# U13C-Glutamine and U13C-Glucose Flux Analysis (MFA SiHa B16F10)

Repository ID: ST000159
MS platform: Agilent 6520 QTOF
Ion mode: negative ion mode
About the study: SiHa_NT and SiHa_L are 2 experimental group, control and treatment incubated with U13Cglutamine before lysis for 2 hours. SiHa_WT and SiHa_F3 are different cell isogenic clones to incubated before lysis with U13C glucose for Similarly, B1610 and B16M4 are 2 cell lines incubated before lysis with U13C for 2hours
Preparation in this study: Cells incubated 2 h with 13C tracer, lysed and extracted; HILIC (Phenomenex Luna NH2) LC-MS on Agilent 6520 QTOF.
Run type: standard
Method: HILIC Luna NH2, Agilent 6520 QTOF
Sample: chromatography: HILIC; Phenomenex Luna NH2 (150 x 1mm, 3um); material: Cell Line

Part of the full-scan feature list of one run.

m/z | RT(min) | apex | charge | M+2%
397.865 | 25.53 | 1.6e4 | - | -
354.956 | 25.53 | 2.1e3 | - | -
458.830 | 25.54 | 4.1e3 | - | -
260.920 | 25.54 | 2.5e3 | - | -
254.906 | 25.56 | 2.3e3 | - | -
456.832 | 25.58 | 1.4e4 | - | -
339.897 | 25.58 | 2.6e3 | - | -
655.794 | 25.64 | 2.6e3 | - | -
176.896 | 25.81 | 2.0e3 | - | -
474.842 | 25.84 | 3.9e4 | - | -
534.809 | 25.84 | 1.6e4 | - | -
195.909 | 25.84 | 2.1e3 | - | -
413.860 | 25.88 | 3.6e3 | - | -
473.845 | 25.93 | 9.9e3 | - | -
413.864 | 25.94 | 3.9e3 | - | -
194.912 | 25.96 | 1.0e4 | - | -
594.776 | 26.04 | 4.2e3 | - | -
195.907 | 26.14 | 1.9e3 | - | -
176.046 | 26.18 | 3.1e3 | - | -
553.818 | 26.19 | 2.4e3 | - | -
436.970 | 26.19 | 2.3e3 | - | -
176.896 | 26.28 | 2.0e3 | - | -
475.842 | 26.29 | 1.4e4 | - | -
455.835 | 26.29 | 3.7e3 | - | -
195.911 | 26.31 | 2.1e3 | - | -
612.786 | 26.33 | 2.8e3 | - | -
254.906 | 26.34 | 2.1e3 | - | -
354.955 | 26.34 | 1.9e3 | - | -
414.874 | 26.36 | 1.3e4 | - | -
536.807 | 26.41 | 5.6e3 | - | -
554.817 | 26.41 | 2.1e3 | - | -
476.840 | 26.43 | 1.1e4 | - | -
350.865 | 26.44 | 2.1e3 | - | -
416.874 | 26.46 | 3.3e3 | - | -
552.818 | 26.48 | 5.7e3 | - | -
413.862 | 26.48 | 3.9e3 | - | -
537.807 | 26.48 | 1.9e3 | - | -
174.956 | 26.56 | 1.1e4 | - | -
195.908 | 26.56 | 2.2e3 | - | -
412.825 | 26.58 | 9.8e3 | - | -
380.906 | 26.58 | 3.0e3 | 1 | 23
259.921 | 26.58 | 2.9e3 | - | -
258.921 | 26.59 | 1.4e4 | - | -
396.865 | 26.61 | 5.2e4 | - | -
335.902 | 26.63 | 1.8e4 | - | -
318.888 | 26.64 | 5.1e3 | - | -
336.899 | 26.66 | 7.2e4 | 1 | -
415.874 | 26.68 | 4.4e3 | - | -
338.897 | 26.71 | 1.3e4 | - | -
274.881 | 26.73 | 7.5e3 | 1 | 22
413.875 | 26.74 | 3.5e3 | - | -
196.906 | 26.74 | 3.0e3 | - | -
310.902 | 26.78 | 1.5e4 | - | -
490.802 | 26.79 | 3.6e3 | - | -
194.910 | 26.81 | 1.1e4 | - | -
312.900 | 26.81 | 3.5e3 | - | -
292.892 | 26.83 | 3.7e4 | - | -
352.858 | 26.83 | 1.1e4 | 1 | 26
430.835 | 26.83 | 5.4e3 | 1 | -
370.869 | 26.84 | 1.3e4 | 1 | -
173.958 | 26.86 | 1.3e4 | - | -
294.890 | 26.86 | 6.9e3 | 1 | 10
172.958 | 26.88 | 1.2e5 | - | -
293.891 | 26.88 | 8.0e3 | - | -
311.902 | 26.88 | 4.1e3 | - | -
232.925 | 26.89 | 3.9e4 | - | -
136.937 | 26.89 | 2.0e4 | - | -
372.867 | 26.89 | 2.9e3 | - | -
154.948 | 26.93 | 8.0e4 | - | -
155.947 | 26.94 | 9.5e3 | - | -
233.925 | 26.94 | 6.7e3 | - | -
214.915 | 26.94 | 3.1e3 | - | -
138.936 | 26.98 | 2.0e3 | - | -
461.294 | 26.99 | 2.0e3 | - | -
312.987 | 27.01 | 2.6e3 | - | -
607.381 | 27.09 | 2.6e3 | - | -
196.905 | 27.09 | 2.5e3 | - | -
699.388 | 27.13 | 2.0e3 | 1 | -
315.253 | 27.14 | 1.9e3 | - | -
235.182 | 27.16 | 1.4e4 | - | -
416.269 | 27.16 | 3.3e3 | - | -
461.290 | 27.16 | 2.9e3 | - | -
459.307 | 27.16 | 2.5e3 | - | -
643.363 | 27.16 | 2.2e3 | - | -
449.289 | 27.18 | 3.9e3 | 1 | -
293.177 | 27.18 | 2.4e3 | - | -
285.047 | 27.18 | 2.2e3 | - | -
236.176 | 27.19 | 3.9e3 | - | -
432.263 | 27.19 | 2.4e3 | - | -
473.290 | 27.19 | 2.1e3 | - | -
289.057 | 27.21 | 1.7e4 | 1 | -
447.275 | 27.21 | 3.2e3 | - | -
93.035 | 27.23 | 2.2e4 | 1 | -
475.303 | 27.23 | 2.6e3 | - | -
211.080 | 27.24 | 4.2e4 | 1 | 6
271.101 | 27.26 | 4.7e4 | 1 | 6
59.015 | 27.26 | 2.6e4 | 1 | -
433.294 | 27.28 | 4.9e3 | - | -
325.030 | 27.29 | 2.4e3 | - | -
390.252 | 27.31 | 2.2e3 | - | -
